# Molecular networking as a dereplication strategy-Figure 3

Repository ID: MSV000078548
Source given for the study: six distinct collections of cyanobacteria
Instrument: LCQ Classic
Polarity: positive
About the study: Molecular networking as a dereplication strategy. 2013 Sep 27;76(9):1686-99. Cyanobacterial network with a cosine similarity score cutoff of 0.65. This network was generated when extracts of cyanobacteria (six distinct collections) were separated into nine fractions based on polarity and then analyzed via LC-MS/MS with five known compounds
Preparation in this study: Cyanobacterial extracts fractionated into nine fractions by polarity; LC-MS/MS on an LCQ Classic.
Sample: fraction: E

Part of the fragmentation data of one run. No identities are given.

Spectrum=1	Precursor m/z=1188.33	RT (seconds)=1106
m/z (Th), rel_int
366.93, 0.124
482.89, 0.147
601.74, 0.265
779.56, 0.150
790.29, 0.377
839.76, 0.098
855.69, 0.784
869.65, 0.226
947.67, 0.325
949.38, 0.490
1027.16, 0.455
1028.47, 0.332
1029.14, 0.183
1030.47, 0.312
1107.12, 0.899
1108.17, 1.000
1109.31, 0.842
1170.02, 0.472
$$$$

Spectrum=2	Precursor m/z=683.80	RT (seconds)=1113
m/z (Th), rel_int
238.58, 0.096
285.10, 0.046
294.77, 0.115
303.71, 0.117
307.67, 0.048
319.94, 0.065
354.69, 0.394
358.64, 0.513
365.35, 0.092
368.90, 0.271
381.50, 0.630
386.06, 0.052
428.76, 1.000
437.22, 0.196
605.85, 0.101
647.20, 0.106
665.63, 0.043
683.61, 0.214
$$$$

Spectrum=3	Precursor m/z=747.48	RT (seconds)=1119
m/z (Th), rel_int
284.97, 0.036
395.00, 0.021
422.16, 0.010
456.07, 0.033
480.50, 0.011
484.24, 0.020
498.38, 0.106
499.29, 0.022
502.31, 0.006
570.31, 0.013
586.75, 0.009
587.64, 0.013
600.34, 0.010
641.27, 0.019
729.33, 0.021
747.33, 1.000
$$$$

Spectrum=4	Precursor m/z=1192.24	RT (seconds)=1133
m/z (Th), rel_int
610.30, 0.137
761.68, 0.118
781.69, 0.122
861.51, 0.115
873.39, 0.128
953.44, 0.285
1030.41, 0.289
1031.22, 0.397
1032.47, 0.700
1033.60, 0.478
1095.62, 0.217
1110.53, 0.193
1111.20, 1.000
1112.36, 0.835
1113.50, 0.255
1128.52, 0.158
1151.17, 0.259
1174.04, 0.189
$$$$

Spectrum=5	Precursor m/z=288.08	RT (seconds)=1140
m/z (Th), rel_int
87.88, 0.083
116.98, 0.551
130.95, 0.254
172.81, 1.000
288.06, 0.386
$$$$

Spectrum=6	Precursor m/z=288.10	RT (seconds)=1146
m/z (Th), rel_int
87.86, 0.061
116.98, 0.585
130.96, 0.284
172.81, 1.000
173.82, 0.047
174.83, 0.053
288.07, 0.415
$$$$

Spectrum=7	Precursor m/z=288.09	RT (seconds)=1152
m/z (Th), rel_int
87.87, 0.073
116.97, 0.570
130.98, 0.281
172.82, 1.000
174.96, 0.064
288.09, 0.439
$$$$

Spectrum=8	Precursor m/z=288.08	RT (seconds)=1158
m/z (Th), rel_int
87.78, 0.078
116.98, 0.588
130.95, 0.300
172.81, 1.000
288.07, 0.487
$$$$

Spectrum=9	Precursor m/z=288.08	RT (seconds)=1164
m/z (Th), rel_int
87.81, 0.072
116.96, 0.677
130.93, 0.384
172.18, 0.054
172.84, 1.000
174.88, 0.044
288.08, 0.492
$$$$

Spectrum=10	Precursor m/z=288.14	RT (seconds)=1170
m/z (Th), rel_int
87.80, 0.090
117.01, 0.512
117.99, 0.049
130.94, 0.284
172.84, 1.000
173.82, 0.069
174.92, 0.046
288.08, 0.363
$$$$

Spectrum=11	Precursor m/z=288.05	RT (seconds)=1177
m/z (Th), rel_int
87.81, 0.099
116.94, 0.573
130.89, 0.296
172.21, 0.040
172.88, 1.000
174.86, 0.058
288.09, 0.358
$$$$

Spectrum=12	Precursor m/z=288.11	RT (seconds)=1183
m/z (Th), rel_int
87.77, 0.055
116.94, 0.611
118.44, 0.060
130.87, 0.396
172.80, 1.000
173.74, 0.121
174.70, 0.060
183.78, 0.042
288.05, 0.403
$$$$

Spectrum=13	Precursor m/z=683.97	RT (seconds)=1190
m/z (Th), rel_int
241.07, 0.055
321.57, 0.091
350.95, 0.074
354.82, 0.181
357.78, 0.078
358.59, 0.130
365.11, 0.057
367.48, 0.041
380.95, 0.267
381.55, 0.257
397.97, 0.078
428.75, 1.000
442.02, 0.055
$$$$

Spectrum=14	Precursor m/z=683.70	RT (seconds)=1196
m/z (Th), rel_int
284.51, 0.116
358.50, 1.000
365.34, 0.181
379.81, 0.109
381.52, 0.529
428.64, 0.904
445.63, 0.044
446.48, 0.061
465.33, 0.187
665.41, 0.116
$$$$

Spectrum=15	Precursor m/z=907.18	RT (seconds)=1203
m/z (Th), rel_int
293.89, 0.210
357.91, 0.206
358.75, 0.666
362.54, 0.438
430.20, 0.152
498.54, 0.256
611.63, 0.273
642.72, 0.185
680.06, 0.167
702.58, 1.000
770.22, 0.663
781.38, 0.196
787.88, 0.135
839.25, 0.272
864.15, 0.270
877.04, 0.179
887.86, 0.341
907.38, 0.306
$$$$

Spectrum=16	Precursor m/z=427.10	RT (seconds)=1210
m/z (Th), rel_int
153.04, 0.126
200.74, 0.050
257.06, 1.000
272.90, 0.108
274.87, 0.481
409.06, 0.183
$$$$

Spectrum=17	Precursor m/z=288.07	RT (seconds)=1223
m/z (Th), rel_int
87.89, 0.068
117.00, 0.469
130.95, 0.255
172.84, 1.000
174.93, 0.054
288.10, 0.438
$$$$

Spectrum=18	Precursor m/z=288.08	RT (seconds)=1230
m/z (Th), rel_int
87.89, 0.070
116.98, 0.522
130.93, 0.316
172.81, 1.000
288.07, 0.464
$$$$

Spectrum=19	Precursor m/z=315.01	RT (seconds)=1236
m/z (Th), rel_int
131.00, 0.181
138.79, 0.052
145.03, 0.058
146.98, 0.051
156.94, 0.070
166.84, 0.182
171.02, 0.101
174.98, 0.096
181.05, 0.065
181.91, 1.000
182.78, 0.055
185.00, 0.055
198.93, 0.051
209.01, 0.045
213.09, 0.055
227.10, 0.047
313.05, 0.093
$$$$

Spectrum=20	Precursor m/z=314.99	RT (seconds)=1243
m/z (Th), rel_int
91.08, 0.210
110.53, 0.096
130.73, 0.124
131.97, 0.121
144.87, 0.096
147.01, 0.139
157.13, 0.113
166.83, 0.267
170.81, 0.189
176.11, 0.200
180.98, 0.124
181.86, 1.000
182.98, 0.229
190.81, 0.103
195.54, 0.109
216.74, 0.202
226.88, 0.203
313.05, 0.170
$$$$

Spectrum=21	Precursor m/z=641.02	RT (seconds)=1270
m/z (Th), rel_int
188.60, 0.052
246.88, 0.327
327.02, 0.044
434.89, 0.687
493.00, 1.000
641.03, 0.359
$$$$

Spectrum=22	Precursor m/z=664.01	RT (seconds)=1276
m/z (Th), rel_int
206.79, 0.169
264.84, 0.300
412.79, 0.297
452.86, 0.042
470.79, 0.480
618.74, 1.000
$$$$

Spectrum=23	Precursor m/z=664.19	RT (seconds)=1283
m/z (Th), rel_int
206.87, 0.192
264.94, 0.405
412.74, 0.293
470.77, 0.418
618.82, 1.000
$$$$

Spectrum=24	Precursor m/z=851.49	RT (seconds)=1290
m/z (Th), rel_int
327.57, 0.229
407.00, 0.127
414.83, 1.000
543.40, 0.092
573.10, 0.457
646.45, 0.059
662.37, 0.264
688.72, 0.385
714.52, 0.151
726.24, 0.122
754.11, 0.102
776.06, 0.661
782.44, 0.107
783.68, 0.125
791.34, 0.076
811.96, 0.214
832.74, 0.272
848.07, 0.053
$$$$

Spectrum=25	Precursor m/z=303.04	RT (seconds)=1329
m/z (Th), rel_int
134.93, 0.049
138.67, 0.058
166.28, 0.051
166.89, 0.245
167.69, 0.065
172.97, 0.068
181.27, 0.079
181.95, 1.000
183.08, 0.106
215.01, 0.042
224.73, 0.092
242.90, 0.059
256.90, 0.042
284.99, 0.264
$$$$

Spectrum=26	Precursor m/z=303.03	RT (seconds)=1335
m/z (Th), rel_int
159.01, 0.041
181.97, 0.094
210.97, 0.086
224.98, 0.049
227.01, 0.042
240.94, 0.233
242.89, 0.110
267.03, 0.368
284.97, 1.000
$$$$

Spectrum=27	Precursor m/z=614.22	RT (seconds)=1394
m/z (Th), rel_int
227.04, 0.320
270.68, 0.065
358.90, 0.116
596.24, 0.057
597.04, 1.000
$$$$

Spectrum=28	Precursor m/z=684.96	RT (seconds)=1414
m/z (Th), rel_int
294.95, 0.045
354.76, 0.282
355.89, 0.073
358.46, 0.258
364.71, 0.119
381.44, 0.326
382.41, 0.211
428.78, 1.000
429.72, 0.369
480.19, 0.042
544.71, 0.040
548.11, 0.106
563.35, 0.085
616.41, 0.049
$$$$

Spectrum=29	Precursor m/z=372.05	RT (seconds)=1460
m/z (Th), rel_int
128.26, 0.062
146.86, 0.125
149.13, 0.071
185.07, 0.070
213.80, 0.074
216.09, 0.065
240.50, 0.078
242.36, 0.102
246.00, 0.141
255.96, 0.082
256.97, 0.062
271.99, 0.224
272.99, 0.144
322.09, 0.527
323.04, 0.532
340.00, 1.000
340.94, 0.080
354.09, 0.281
$$$$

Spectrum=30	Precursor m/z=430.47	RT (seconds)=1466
m/z (Th), rel_int
163.95, 0.106
226.28, 0.135
265.26, 0.043
294.52, 0.207
320.87, 0.060
362.61, 1.000
382.26, 0.095
400.36, 0.059
412.05, 0.240
430.66, 0.079
$$$$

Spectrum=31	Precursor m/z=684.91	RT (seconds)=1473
m/z (Th), rel_int
238.69, 0.052
266.88, 0.044
272.71, 0.048
296.85, 0.060
307.66, 0.113
321.41, 0.108
325.12, 0.050
354.91, 0.256
358.52, 0.267
365.46, 0.059
381.48, 0.621
382.33, 0.411
399.30, 0.069
428.79, 1.000
429.70, 0.275
480.61, 0.045
552.76, 0.055
684.52, 0.060
$$$$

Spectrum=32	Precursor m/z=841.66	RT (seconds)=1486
m/z (Th), rel_int
238.90, 0.182
276.40, 0.161
403.12, 0.103
431.82, 0.136
443.15, 0.176
515.95, 0.086
558.31, 0.166
591.84, 0.138
595.80, 0.098
605.85, 0.089
637.79, 0.142
654.23, 0.120
703.60, 0.155
704.61, 0.136
783.24, 0.258
809.52, 0.138
822.38, 0.144
840.12, 1.000
$$$$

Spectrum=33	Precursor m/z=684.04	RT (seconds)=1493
m/z (Th), rel_int
284.71, 0.053
354.82, 0.152
358.44, 0.390
365.61, 0.057
381.39, 0.523
428.69, 1.000
488.74, 0.044
651.91, 0.051
$$$$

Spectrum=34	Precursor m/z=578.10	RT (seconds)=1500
m/z (Th), rel_int
264.62, 0.051
361.93, 0.111
379.87, 0.119
385.01, 0.488
489.04, 1.000
$$$$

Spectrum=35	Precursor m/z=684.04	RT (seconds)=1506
m/z (Th), rel_int
307.73, 0.105
321.34, 0.062
340.55, 0.048
342.67, 0.063
354.42, 0.090
355.08, 0.041
358.08, 0.156
358.68, 0.157
381.34, 0.477
428.73, 1.000
490.13, 0.042
619.93, 0.051
664.66, 0.064
$$$$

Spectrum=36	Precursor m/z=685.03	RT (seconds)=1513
m/z (Th), rel_int
237.96, 0.061
284.75, 0.172
325.80, 0.059
342.76, 0.082
354.82, 0.113
355.98, 0.080
358.42, 0.165
359.65, 0.360
365.90, 0.122
381.48, 0.676
382.39, 0.650
428.76, 0.881
429.80, 1.000
488.97, 0.149
548.83, 0.107
648.58, 0.132
667.10, 0.067
685.38, 0.141
$$$$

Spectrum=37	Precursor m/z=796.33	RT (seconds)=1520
m/z (Th), rel_int
265.21, 0.314
269.15, 0.341
307.11, 0.364
314.36, 0.773
388.59, 0.318
440.68, 0.557
453.97, 0.334
556.79, 1.000
592.30, 0.829
660.30, 0.355
663.30, 0.391
675.41, 0.650
707.18, 0.708
709.64, 0.506
736.41, 0.534
751.17, 0.467
777.59, 0.365
783.78, 0.303
$$$$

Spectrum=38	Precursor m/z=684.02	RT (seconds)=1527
m/z (Th), rel_int
298.69, 0.044
307.68, 0.109
325.17, 0.047
354.75, 0.121
358.52, 0.221
364.66, 0.084
380.33, 0.052
380.94, 0.121
381.57, 0.677
428.71, 1.000
441.50, 0.041
652.13, 0.073
684.32, 0.049
$$$$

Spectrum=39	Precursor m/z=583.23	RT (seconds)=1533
m/z (Th), rel_int
172.96, 0.048
174.92, 0.044
202.91, 0.061
258.05, 0.342
260.07, 0.110
274.09, 0.053
276.10, 0.074
289.98, 0.564
291.91, 1.000
292.94, 0.050
293.89, 0.256
408.89, 0.161
$$$$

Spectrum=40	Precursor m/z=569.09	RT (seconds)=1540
m/z (Th), rel_int
172.81, 0.061
201.00, 0.071
202.88, 0.068
232.01, 0.043
246.13, 0.124
262.01, 0.076
277.99, 1.000
279.87, 0.319
289.99, 0.804
366.98, 0.333
368.77, 0.088
394.87, 0.103
464.95, 0.070
$$$$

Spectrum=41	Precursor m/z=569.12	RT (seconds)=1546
m/z (Th), rel_int
246.08, 0.103
261.93, 0.051
278.01, 1.000
280.00, 0.227
289.94, 0.832
367.01, 0.146
368.95, 0.114
394.94, 0.078
504.85, 0.060
523.93, 0.041
$$$$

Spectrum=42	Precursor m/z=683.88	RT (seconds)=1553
m/z (Th), rel_int
298.43, 0.060
307.65, 0.044
321.47, 0.056
341.12, 0.077
354.88, 0.108
358.44, 0.388
381.35, 0.643
381.96, 0.051
428.79, 1.000
541.06, 0.045
609.97, 0.041
$$$$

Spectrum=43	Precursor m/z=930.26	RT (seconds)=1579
m/z (Th), rel_int
423.80, 0.731
454.48, 0.225
496.16, 0.171
508.97, 0.168
589.61, 0.218
641.31, 0.427
650.19, 0.518
653.09, 0.220
734.45, 1.000
758.54, 0.161
783.46, 0.307
794.44, 0.168
842.42, 0.222
854.28, 0.723
861.58, 0.216
865.30, 0.260
898.22, 0.615
930.29, 0.196
$$$$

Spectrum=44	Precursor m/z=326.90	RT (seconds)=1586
m/z (Th), rel_int
172.91, 0.183
197.04, 0.041
211.00, 0.055
224.97, 0.124
267.00, 1.000
$$$$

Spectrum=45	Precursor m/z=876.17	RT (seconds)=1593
m/z (Th), rel_int
285.43, 0.387
339.03, 0.744
519.28, 0.502
536.36, 1.000
542.82, 0.314
573.06, 0.306
652.49, 0.628
672.22, 0.280
708.18, 0.657
718.56, 0.320
746.33, 0.757
765.27, 0.454
784.29, 0.376
807.61, 0.905
808.40, 0.672
811.40, 0.423
839.50, 0.362
843.74, 0.317
$$$$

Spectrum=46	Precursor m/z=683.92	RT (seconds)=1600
m/z (Th), rel_int
238.61, 0.068
261.45, 0.040
354.80, 0.208
358.25, 0.132
358.86, 0.049
365.38, 0.059
381.07, 0.194
381.68, 0.121
428.77, 1.000
$$$$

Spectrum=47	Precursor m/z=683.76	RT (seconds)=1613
m/z (Th), rel_int
325.25, 0.089
354.86, 0.117
358.49, 0.336
365.31, 0.101
380.80, 0.062
381.47, 0.466
382.35, 0.050
428.77, 1.000
683.39, 0.193
$$$$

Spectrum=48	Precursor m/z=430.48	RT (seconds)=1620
m/z (Th), rel_int
313.94, 0.061
362.61, 0.125
370.14, 1.000
388.15, 0.744
$$$$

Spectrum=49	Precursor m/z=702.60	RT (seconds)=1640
m/z (Th), rel_int
294.67, 0.114
362.62, 0.292
400.04, 0.073
430.53, 1.000
440.69, 0.045
479.07, 0.059
490.52, 0.042
498.52, 0.126
566.56, 0.611
575.93, 0.051
602.76, 0.058
634.48, 0.123
641.12, 0.062
670.13, 0.143
685.05, 0.132
$$$$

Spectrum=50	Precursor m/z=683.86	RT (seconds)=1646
m/z (Th), rel_int
354.83, 0.082
358.00, 0.072
358.64, 0.290
365.20, 0.103
381.43, 0.592
428.78, 1.000
$$$$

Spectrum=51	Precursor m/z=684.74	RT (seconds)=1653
m/z (Th), rel_int
284.73, 0.049
298.70, 0.048
307.69, 0.071
324.85, 0.044
354.81, 0.105
358.49, 0.370
365.37, 0.077
380.87, 0.064
381.55, 0.671
428.78, 1.000
429.74, 0.185
$$$$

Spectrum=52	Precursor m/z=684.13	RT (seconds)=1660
m/z (Th), rel_int
354.79, 0.139
358.47, 0.312
365.45, 0.053
381.40, 0.769
399.33, 0.060
428.76, 1.000
684.25, 0.043
$$$$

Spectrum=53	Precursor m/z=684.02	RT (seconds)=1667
m/z (Th), rel_int
307.62, 0.047
309.18, 0.047
354.85, 0.142
358.67, 0.235
365.31, 0.072
381.42, 0.566
428.70, 1.000
$$$$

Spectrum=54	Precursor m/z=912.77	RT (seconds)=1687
m/z (Th), rel_int
349.08, 0.047
514.64, 0.061
572.97, 0.099
601.36, 0.043
615.00, 0.048
634.04, 0.055
646.23, 0.066
707.84, 0.076
776.29, 0.219
800.92, 0.058
841.92, 0.054
843.57, 0.160
844.73, 0.076
854.41, 0.074
863.83, 0.075
883.20, 0.057
911.23, 1.000
912.68, 0.688
$$$$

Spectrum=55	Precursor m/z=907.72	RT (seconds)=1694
m/z (Th), rel_int
362.66, 0.221
438.26, 0.265
447.04, 0.314
449.12, 0.341
499.59, 0.432
566.40, 0.549
629.22, 0.231
634.39, 0.690
646.21, 0.238
653.16, 0.250
702.62, 1.000
754.97, 0.222
770.53, 0.729
838.45, 0.564
875.96, 0.286
889.09, 0.372
890.16, 0.267
907.58, 0.864
$$$$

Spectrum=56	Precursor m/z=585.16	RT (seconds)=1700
m/z (Th), rel_int
174.86, 0.068
202.89, 0.089
260.10, 0.404
276.09, 0.147
291.98, 1.000
293.91, 0.431
$$$$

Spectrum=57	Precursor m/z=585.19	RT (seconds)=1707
m/z (Th), rel_int
174.88, 0.081
202.95, 0.099
260.10, 0.506
276.06, 0.217
291.40, 0.044
292.02, 1.000
293.95, 0.636
382.98, 0.050
495.99, 0.041
$$$$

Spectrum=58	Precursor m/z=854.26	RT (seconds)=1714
m/z (Th), rel_int
326.78, 0.327
377.02, 0.231
564.71, 0.205
582.65, 0.174
586.96, 0.703
592.47, 1.000
595.65, 0.192
657.10, 0.251
668.17, 0.201
688.21, 0.201
718.57, 0.237
721.06, 0.231
750.84, 0.444
755.57, 0.387
784.82, 0.353
786.28, 0.496
794.18, 0.268
824.83, 0.180
$$$$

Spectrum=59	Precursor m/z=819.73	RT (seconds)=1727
m/z (Th), rel_int
279.43, 0.235
478.37, 0.147
521.79, 0.311
546.71, 0.731
591.12, 0.170
628.18, 0.328
661.41, 0.539
682.60, 0.566
683.37, 0.180
719.25, 0.130
751.04, 0.712
755.03, 0.140
761.07, 0.304
787.54, 0.330
792.34, 0.235
801.99, 0.249
818.20, 1.000
819.66, 0.645
$$$$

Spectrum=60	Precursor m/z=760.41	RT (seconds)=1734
m/z (Th), rel_int
290.78, 0.102
314.66, 0.265
380.56, 0.165
382.05, 0.089
430.59, 0.259
446.34, 0.391
459.29, 0.091
466.76, 0.231
495.28, 0.096
503.42, 0.345
556.38, 0.179
587.75, 0.145
615.38, 0.158
673.26, 0.110
699.23, 0.147
728.14, 0.123
731.35, 0.192
760.46, 1.000
$$$$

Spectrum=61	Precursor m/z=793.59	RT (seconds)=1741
m/z (Th), rel_int
274.50, 0.252
359.16, 0.250
371.09, 0.645
377.92, 0.815
428.78, 0.352
547.96, 0.431
551.13, 0.619
580.41, 0.218
595.15, 0.249
656.66, 0.773
724.32, 0.323
735.04, 0.256
748.57, 0.462
758.37, 0.310
774.13, 0.222
775.78, 0.460
777.52, 0.244
793.40, 1.000
$$$$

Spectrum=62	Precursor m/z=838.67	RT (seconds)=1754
m/z (Th), rel_int
352.01, 0.352
524.00, 0.327
615.24, 0.184
630.80, 0.129
634.40, 0.184
658.88, 0.138
670.70, 0.267
702.04, 0.131
730.66, 0.138
758.57, 0.165
769.84, 0.234
777.22, 0.268
780.31, 0.195
786.95, 0.239
795.25, 0.144
802.20, 0.737
821.24, 0.220
838.45, 1.000
$$$$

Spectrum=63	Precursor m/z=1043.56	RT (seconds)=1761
m/z (Th), rel_int
689.20, 0.019
705.17, 0.027
733.28, 0.091
764.45, 0.134
903.52, 0.012
997.34, 0.030
1043.41, 1.000
$$$$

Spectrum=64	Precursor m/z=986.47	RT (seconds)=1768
m/z (Th), rel_int
632.07, 0.100
707.02, 0.199
708.05, 0.252
890.27, 0.045
907.87, 0.051
968.30, 0.064
978.66, 0.087
986.31, 1.000
$$$$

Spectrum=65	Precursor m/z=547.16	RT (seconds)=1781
m/z (Th), rel_int
357.37, 0.041
463.02, 0.095
477.96, 1.000
479.02, 0.125
516.58, 0.043
517.58, 0.118
518.39, 0.104
$$$$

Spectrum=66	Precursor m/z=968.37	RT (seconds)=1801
m/z (Th), rel_int
643.03, 0.713
644.03, 0.372
688.96, 1.000
689.98, 0.283
968.46, 0.041
$$$$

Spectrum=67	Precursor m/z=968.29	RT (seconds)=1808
m/z (Th), rel_int
643.04, 0.991
644.11, 0.406
688.97, 1.000
689.98, 0.364
966.78, 0.042
968.58, 0.058
$$$$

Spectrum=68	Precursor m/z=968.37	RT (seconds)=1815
m/z (Th), rel_int
643.06, 0.952
644.07, 0.466
688.98, 1.000
689.98, 0.316
$$$$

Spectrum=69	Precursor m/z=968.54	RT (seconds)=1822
m/z (Th), rel_int
643.07, 0.878
644.04, 0.526
688.95, 1.000
689.99, 0.425
$$$$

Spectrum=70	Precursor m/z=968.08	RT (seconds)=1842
m/z (Th), rel_int
643.07, 1.000
644.06, 0.325
688.94, 0.969
689.96, 0.248
$$$$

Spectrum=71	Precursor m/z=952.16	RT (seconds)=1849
m/z (Th), rel_int
555.04, 0.067
594.80, 0.064
615.05, 0.353
627.90, 0.259
673.29, 0.043
673.94, 0.184
893.19, 1.000
$$$$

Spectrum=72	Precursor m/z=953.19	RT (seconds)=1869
m/z (Th), rel_int
555.10, 0.056
595.07, 0.074
615.11, 0.252
616.11, 0.111
627.94, 0.330
628.94, 0.107
673.95, 0.197
674.99, 0.072
893.21, 1.000
894.23, 0.371
$$$$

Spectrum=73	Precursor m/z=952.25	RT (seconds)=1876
m/z (Th), rel_int
555.09, 0.075
595.21, 0.053
615.04, 0.300
627.91, 0.343
673.93, 0.132
893.21, 1.000
$$$$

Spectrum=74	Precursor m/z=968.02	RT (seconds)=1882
m/z (Th), rel_int
643.05, 1.000
644.08, 0.287
688.94, 0.877
690.01, 0.199
$$$$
